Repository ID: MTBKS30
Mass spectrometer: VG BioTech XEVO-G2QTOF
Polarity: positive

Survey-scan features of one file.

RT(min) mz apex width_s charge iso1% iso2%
4.07 153.126 1.9e2 2 - - -
4.07 202.955 1.2e2 2 - - -
4.07 757.444 2.4e2 2 - - -
4.08 611.153 1.8e2 3 - - -
4.08 235.177 1.1e2 3 - - -
4.08 593.359 1.1e2 3 - - -
4.09 191.140 2.4e2 7 - - -
4.09 389.218 1.2e2 2 - - -
4.10 209.152 2.4e2 6 - - -
4.10 141.958 1.7e2 7 - - -
4.10 486.232 1.5e2 5 - - -
4.10 611.177 1.3e2 3 - - -
4.11 227.165 1.5e2 3 - - -
4.12 191.144 1.9e2 5 - - -
4.14 182.975 1.1e2 6 - - -
4.17 130.052 2.2e2 5 - - -
4.17 199.985 1.5e2 8 - - -
4.17 317.059 2.4e2 6 2 28 -
4.17 197.116 2.3e2 4 - - -
4.17 649.084 2.1e2 6 - - -
4.17 181.125 1.6e2 5 - - -
4.19 337.569 2.7e2 6 - - -
4.19 1242.241 2.2e2 4 1 55 36
4.19 1189.337 1.6e2 3 - - -
4.19 129.054 1.4e2 3 - - -
4.21 614.637 2.0e2 3 - - -
4.21 1242.207 1.5e2 3 - - -
4.22 309.121 1.4e2 8 - - -
4.23 130.049 2.6e2 5 - - -
4.23 810.814 1.7e2 3 - - -
4.24 163.057 2.5e2 4 - - -
4.24 317.069 2.1e2 5 - - -
4.24 190.956 1.5e2 3 - - -
4.25 649.222 2.8e2 2 1 33 -
4.25 435.163 2.0e2 3 - - -
4.26 175.151 1.8e2 1 - - -
4.26 592.287 1.7e2 2 - - -
4.26 197.114 3.3e2 3 - - -
4.26 186.957 3.0e2 6 - - -
4.26 109.101 2.4e2 5 - - -
4.26 199.990 1.6e2 11 - - -
4.26 145.052 1.3e2 2 - - -
4.26 163.060 1.9e2 6 - - -
4.26 919.482 1.5e2 4 - - -
4.27 224.160 1.4e2 1 - - -
4.27 592.295 2.2e2 3 - - -
4.27 326.118 1.6e2 3 - - -
4.27 730.290 1.5e2 3 - - -
4.28 139.076 3.6e2 3 - - -
4.28 237.147 3.4e2 2 - - -
4.28 487.172 2.4e2 3 - - -
4.28 185.081 2.3e2 3 - - -
4.29 199.986 1.1e2 3 - - -
4.31 583.225 3.3e2 3 - - -
4.31 181.122 1.5e2 3 - - -
4.32 596.396 2.6e2 5 - - -
4.32 610.316 1.1e2 6 - - -
4.33 184.982 1.7e2 2 - - -
4.33 90.506 1.5e2 1 - - -
4.33 89.506 1.3e2 3 - - -
4.33 130.049 1.3e2 3 - - -
4.33 154.988 2.0e2 1 - - -
4.33 730.299 1.6e2 2 - - -
4.33 195.138 1.1e2 3 - - -
4.34 182.984 2.6e2 4 - - -
4.34 405.135 2.1e2 2 - - -
4.34 145.050 1.7e2 2 - - -
4.34 158.007 1.4e2 1 - - -
4.35 237.152 2.8e2 1 - - -
4.35 405.123 2.4e2 2 - - -
4.35 586.236 1.7e2 3 - - -
4.35 596.385 2.9e2 3 - - -
4.35 147.931 1.1e2 3 - - -
4.36 410.169 1.4e2 4 - - -
4.36 353.194 1.3e2 2 - - -
4.36 287.051 2.3e2 4 - - -
4.36 173.134 1.4e2 3 - - -
4.37 449.107 2.6e2 4 - - -
4.37 469.256 1.6e2 4 - - -
4.37 416.270 1.5e2 2 - - -
4.37 205.084 1.2e2 3 - - -
4.38 416.262 2.2e2 2 - - -
4.38 424.129 1.9e2 1 - - -
4.39 585.240 2.4e2 4 - - -
4.39 211.132 1.7e2 2 - - -
4.39 169.981 1.4e2 2 - - -
4.39 134.103 1.7e2 3 - - -
4.39 139.109 1.1e2 3 - - -
4.40 112.016 2.6e2 5 - - -
4.40 595.377 2.3e2 1 - - -
4.40 158.001 1.6e2 5 - - -
4.40 375.240 2.1e2 3 - - -
4.40 197.114 1.4e2 1 - - -
4.40 224.164 1.3e2 1 - - -
4.40 595.165 1.3e2 1 - - -
4.40 213.151 1.1e2 6 - - -
4.41 325.112 2.5e2 3 - - -
4.41 223.988 1.2e2 3 - - -
4.41 595.387 3.1e2 1 - - -
4.41 141.088 2.6e2 2 - - -
4.41 111.524 1.8e2 1 - - -
4.42 251.131 2.3e2 2 - - -
4.42 435.170 1.2e2 2 - - -
4.42 435.158 3.0e2 2 - - -
4.42 141.092 2.9e2 4 - - -
4.42 128.951 3.3e2 2 - - -
4.42 181.120 3.1e2 2 - - -
4.42 179.106 1.8e2 1 - - -
4.42 142.120 1.3e2 2 - - -
4.42 375.233 1.1e2 1 - - -
4.43 186.958 2.8e2 2 - - -
4.43 549.165 1.4e2 3 - - -
4.43 178.085 1.2e2 1 - - -
4.43 469.150 1.8e2 1 - - -
4.43 213.185 1.4e2 1 - - -
4.43 142.125 1.2e2 3 - - -
4.43 224.165 1.5e2 1 - - -
4.43 796.380 1.4e2 2 - - -
4.44 171.993 2.4e2 6 - - -
4.44 933.287 1.9e2 1 - - -
4.44 199.988 1.8e2 2 - - -
4.44 147.076 1.3e2 1 - - -
4.44 186.954 3.2e2 1 - - -
4.44 211.137 1.7e2 1 - - -
4.44 210.156 1.5e2 2 - - -
4.45 371.213 2.4e2 1 - - -
4.45 147.116 1.4e2 1 - - -
4.45 154.990 2.4e2 4 - - -
4.45 426.157 2.0e2 1 - - -
4.45 89.506 1.7e2 1 - - -
4.45 169.085 1.4e2 1 - - -
4.45 110.020 3.6e2 2 - - -
4.45 549.213 1.4e2 2 - - -
4.46 202.952 1.5e2 2 - - -
4.46 149.047 1.8e2 4 - - -
4.46 163.040 1.5e2 1 - - -
4.46 149.130 1.1e2 5 - - -
4.46 169.088 1.5e2 1 - - -
4.46 113.964 1.3e2 8 - - -
4.46 487.165 1.1e2 1 - - -
4.47 169.973 3.5e2 4 - - -
4.47 128.950 2.6e2 7 - - -
4.47 197.119 1.8e2 3 - - -
4.47 171.989 1.5e2 3 - - -
4.47 195.141 1.5e2 3 - - -
4.47 158.004 1.4e2 5 - - -
4.47 308.089 1.3e2 1 - - -
4.47 409.166 3.4e2 3 - - -
4.47 851.301 1.5e2 3 - - -
4.48 182.988 2.4e2 3 - - -
4.48 711.257 1.3e2 2 - - -
4.50 137.096 1.8e2 3 - - -
4.50 184.984 1.8e2 4 - - -
4.50 181.123 1.8e2 6 - - -
4.51 449.111 1.8e2 3 - - -
4.51 130.048 1.6e2 6 - - -
4.51 212.169 2.6e2 1 - - -
4.51 251.163 1.2e2 3 - - -
4.51 119.084 3.4e2 3 - - -
4.51 411.166 2.5e2 5 - - -
4.51 648.216 1.8e2 2 - - -
4.51 215.107 1.4e2 3 - - -
4.51 418.279 1.3e2 3 - - -
4.52 226.605 2.2e2 3 - - -
4.52 269.135 1.4e2 2 - - -
4.53 109.101 1.7e2 4 - - -
4.53 381.134 1.2e2 2 - - -
4.53 405.126 1.6e2 2 - - -
4.54 212.173 3.6e2 2 - - -
4.54 169.980 3.4e2 2 - - -
4.54 141.089 2.2e2 7 - - -
4.54 102.034 1.4e2 3 - - -
4.54 158.000 1.3e2 4 - - -
4.55 325.109 1.8e2 6 - - -
4.55 141.958 1.4e2 2 - - -
4.55 224.165 1.2e2 5 - - -
4.55 130.049 1.4e2 3 - - -
4.55 551.229 1.3e2 2 - - -
4.56 113.018 1.2e2 2 - - -
4.56 158.005 1.2e2 3 - - -
4.56 195.136 2.2e2 3 - - -
4.56 153.126 2.0e2 4 - - -
4.56 625.289 1.9e2 2 - - -
4.56 190.957 1.2e2 4 - - -
4.57 202.951 1.4e2 1 - - -
4.57 90.506 1.2e2 2 - - -
4.57 186.953 2.7e2 2 - - -
4.57 112.017 3.1e2 3 - - -
4.57 233.118 1.8e2 2 - - -
4.57 141.093 1.6e2 2 - - -
4.57 153.131 1.6e2 1 - - -
4.58 549.214 3.2e2 3 - - -
4.58 625.296 1.8e2 2 - - -
4.58 158.005 1.7e2 1 - - -
4.58 592.298 2.0e2 4 1 49 -
4.58 584.219 1.7e2 1 - - -
4.58 167.068 1.5e2 4 - - -
4.58 185.080 1.3e2 1 - - -
4.58 236.139 1.3e2 2 - - -
4.58 185.112 2.5e2 2 - - -
4.59 583.215 2.9e2 2 - - -
4.59 423.198 1.5e2 2 - - -
4.59 404.186 1.4e2 3 - - -
4.59 233.155 1.2e2 3 - - -
4.61 169.087 3.0e2 5 - - -
4.61 182.985 1.6e2 7 - - -
4.62 295.640 1.5e2 3 - - -
4.62 197.114 1.1e2 7 - - -
4.62 125.097 1.7e2 8 - - -
4.62 188.957 1.6e2 4 - - -
4.62 451.244 1.4e2 1 - - -
4.62 277.631 1.3e2 3 - - -
4.63 423.210 1.8e2 1 - - -
4.63 423.250 1.5e2 4 - - -
4.63 611.287 1.3e2 3 - - -
4.63 225.150 1.2e2 5 - - -
4.64 243.090 3.6e2 3 - - -
4.66 112.017 3.1e2 2 - - -
4.66 804.315 2.0e2 4 - - -
4.66 184.984 2.0e2 5 - - -
4.66 795.330 1.5e2 4 - - -
4.67 163.059 3.0e2 4 - - -
4.67 237.148 1.1e2 5 - - -
4.67 111.520 1.4e2 3 - - -
4.67 776.347 1.1e2 5 - - -
4.68 253.145 1.8e2 3 - - -
4.68 110.023 3.0e2 2 - - -
4.68 487.158 2.6e2 2 - - -
4.68 171.103 1.5e2 4 - - -
4.69 650.216 1.7e2 2 - - -
4.69 130.963 3.6e2 3 - - -
4.70 175.150 2.3e2 5 - - -
4.70 453.268 2.1e2 2 - - -
4.70 183.140 1.2e2 2 - - -
4.70 590.279 1.7e2 1 - - -
4.70 199.988 1.5e2 1 - - -
4.70 851.298 1.2e2 1 - - -
4.70 139.989 1.1e2 8 - - -
4.70 409.159 1.4e2 2 - - -
4.70 342.153 1.3e2 1 - - -
4.70 802.825 1.2e2 1 - - -
4.71 551.253 3.5e2 1 - - -
4.71 267.177 1.5e2 2 - - -
4.71 447.323 1.1e2 2 - - -
4.71 365.143 2.7e2 2 - - -
4.71 649.233 2.1e2 2 - - -
4.71 145.050 1.9e2 2 - - -
4.71 153.127 1.6e2 2 - - -
4.71 743.452 1.6e2 2 - - -
4.71 149.930 1.3e2 3 - - -
4.71 443.279 1.2e2 1 - - -
4.71 175.146 1.9e2 1 - - -
4.71 487.167 1.8e2 2 - - -
4.71 113.962 1.4e2 1 - - -
4.72 737.312 2.3e2 2 - - -
4.72 580.381 1.3e2 1 - - -
4.72 133.101 2.3e2 4 - - -
4.72 738.332 2.2e2 2 - - -
4.72 182.986 1.7e2 1 - - -
4.72 207.140 1.5e2 1 - - -
4.72 345.240 1.3e2 1 - - -
4.72 223.992 1.2e2 4 - - -
4.72 224.161 1.2e2 2 - - -
4.72 737.344 2.6e2 3 - - -
4.72 453.254 1.5e2 2 - - -
4.72 123.117 1.4e2 2 - - -
4.72 155.107 1.3e2 2 - - -
4.73 169.978 3.5e2 2 - - -
4.73 458.214 3.1e2 1 - - -
4.73 169.089 2.8e2 3 - - -
4.73 192.144 2.0e2 2 - - -
4.73 327.229 1.8e2 2 - - -
4.73 435.252 1.4e2 2 - - -
4.73 487.157 1.2e2 2 - - -
4.73 192.148 1.4e2 2 - - -
4.73 425.270 1.3e2 3 - - -
4.73 183.134 1.3e2 2 - - -
4.73 139.112 1.3e2 1 - - -
4.73 580.408 1.2e2 2 - - -
4.73 159.963 1.2e2 2 - - -
4.73 422.196 1.1e2 1 - - -
4.73 158.000 2.1e2 1 - - -
4.73 267.162 1.8e2 1 - - -
4.73 142.125 1.5e2 1 - - -
4.74 171.992 2.6e2 1 - - -
4.74 579.380 2.5e2 3 - - -
4.74 737.332 1.6e2 3 - - -
4.74 139.112 1.3e2 1 - - -
4.74 458.200 2.4e2 1 - - -
4.74 181.124 1.4e2 1 - - -
4.74 163.039 1.4e2 1 - - -
4.74 141.959 1.3e2 2 - - -
4.75 742.444 2.1e2 2 - - -
4.75 143.069 1.7e2 5 - - -
4.75 158.004 1.6e2 4 - - -
4.75 130.966 3.5e2 4 - - -
4.75 133.098 2.0e2 2 - - -
4.75 141.984 1.2e2 2 - - -
4.76 495.176 3.1e2 1 - - -
4.76 592.296 2.0e2 2 - - -
4.76 182.982 1.3e2 4 - - -
4.76 533.213 1.3e2 1 - - -
4.76 184.986 1.4e2 1 - - -
4.76 145.053 1.3e2 2 - - -
4.76 211.172 1.8e2 3 - - -
4.77 610.296 1.7e2 3 1 42 -
4.77 153.127 1.4e2 1 - - -
4.77 90.508 1.3e2 1 - - -
4.77 181.119 1.2e2 2 - - -
4.77 171.991 2.2e2 3 - - -
4.77 458.209 1.3e2 2 - - -
4.77 579.395 2.6e2 3 - - -
4.77 211.131 1.6e2 1 - - -
4.77 141.958 1.2e2 1 - - -
4.77 186.956 3.1e2 4 - - -
4.77 579.385 2.3e2 1 - - -
4.77 663.288 1.9e2 2 - - -
4.77 610.365 1.3e2 2 - - -
4.77 163.037 1.2e2 2 - - -
4.78 610.307 2.4e2 1 - - -
4.78 130.052 1.6e2 3 - - -
4.78 454.273 1.2e2 1 - - -
4.78 427.165 3.5e2 1 2 47 -
4.78 223.991 2.0e2 2 - - -
4.78 649.219 1.8e2 1 - - -
4.78 153.124 1.4e2 1 - - -
4.78 675.345 1.1e2 1 - - -
4.78 681.308 2.6e2 2 - - -
4.78 447.302 2.4e2 2 - - -
4.78 199.987 1.9e2 2 - - -
4.78 128.952 2.3e2 3 - - -
4.78 742.456 2.2e2 2 - - -
4.78 609.289 1.6e2 1 - - -
4.78 590.284 1.4e2 4 - - -
4.79 448.314 1.8e2 1 - - -
4.79 158.000 1.8e2 2 - - -
4.79 649.203 1.4e2 2 - - -
4.79 570.231 1.4e2 2 - - -
4.79 209.152 3.3e2 3 - - -
4.79 427.179 2.1e2 3 - - -
4.79 487.269 1.6e2 3 - - -
4.79 142.123 1.5e2 2 - - -
4.79 265.156 1.3e2 1 - - -
4.79 570.247 2.1e2 1 - - -
4.79 489.281 1.9e2 1 1 39 -
4.79 742.442 1.7e2 1 - - -
4.79 580.387 1.2e2 3 - - -
4.80 141.090 1.6e2 2 - - -
4.80 609.303 1.4e2 1 - - -
4.80 188.958 1.4e2 1 - - -
4.80 441.298 1.2e2 2 - - -
4.80 471.280 2.8e2 2 - - -
4.80 123.081 1.9e2 1 - - -
4.80 149.932 1.3e2 2 - - -
4.80 285.185 1.2e2 2 - - -
4.80 625.291 2.2e2 2 - - -
4.80 187.095 2.0e2 2 - - -
4.80 143.108 1.5e2 3 - - -
4.80 190.959 1.4e2 2 - - -
4.80 141.956 1.2e2 1 - - -
4.80 163.060 1.1e2 1 - - -
4.81 186.956 2.5e2 1 - - -
4.81 197.117 1.9e2 4 - - -
4.81 487.170 1.3e2 3 - - -
4.81 130.048 1.2e2 1 - - -
4.81 606.257 2.1e2 1 - - -
4.81 741.426 1.9e2 1 - - -
4.81 182.986 1.8e2 3 - - -
4.81 145.049 1.3e2 4 - - -
4.81 471.271 3.6e2 3 - - -
4.81 215.128 1.8e2 3 - - -
4.81 810.353 1.7e2 1 - - -
4.81 551.230 1.5e2 1 - - -
4.81 184.982 1.5e2 1 - - -
4.82 224.165 2.6e2 1 - - -
4.82 441.292 1.8e2 2 - - -
4.82 195.140 1.6e2 1 - - -
4.82 607.279 3.1e2 2 - - -
4.82 742.461 1.7e2 1 - - -
4.82 139.989 1.3e2 4 - - -
4.82 441.304 2.0e2 5 - - -
4.82 154.989 2.5e2 2 - - -
4.82 90.506 2.0e2 2 - - -
4.82 113.058 1.4e2 2 - - -
4.83 690.221 3.5e2 2 - - -
4.83 155.107 1.6e2 1 - - -
4.83 438.208 1.4e2 1 - - -
4.83 235.138 1.2e2 1 - - -
4.83 551.240 1.9e2 1 - - -
4.83 229.140 1.1e2 4 - - -
4.83 624.298 2.8e2 1 1 47 -
4.83 579.393 2.2e2 2 - - -
4.83 125.094 2.1e2 6 - - -
4.83 153.127 1.8e2 1 - - -
4.83 405.282 1.4e2 1 - - -
4.83 154.993 1.2e2 4 - - -
4.83 182.964 1.1e2 4 - - -
4.84 835.294 1.8e2 1 1 30 -
4.84 163.037 1.8e2 1 - - -
4.84 439.196 2.5e2 4 - - -
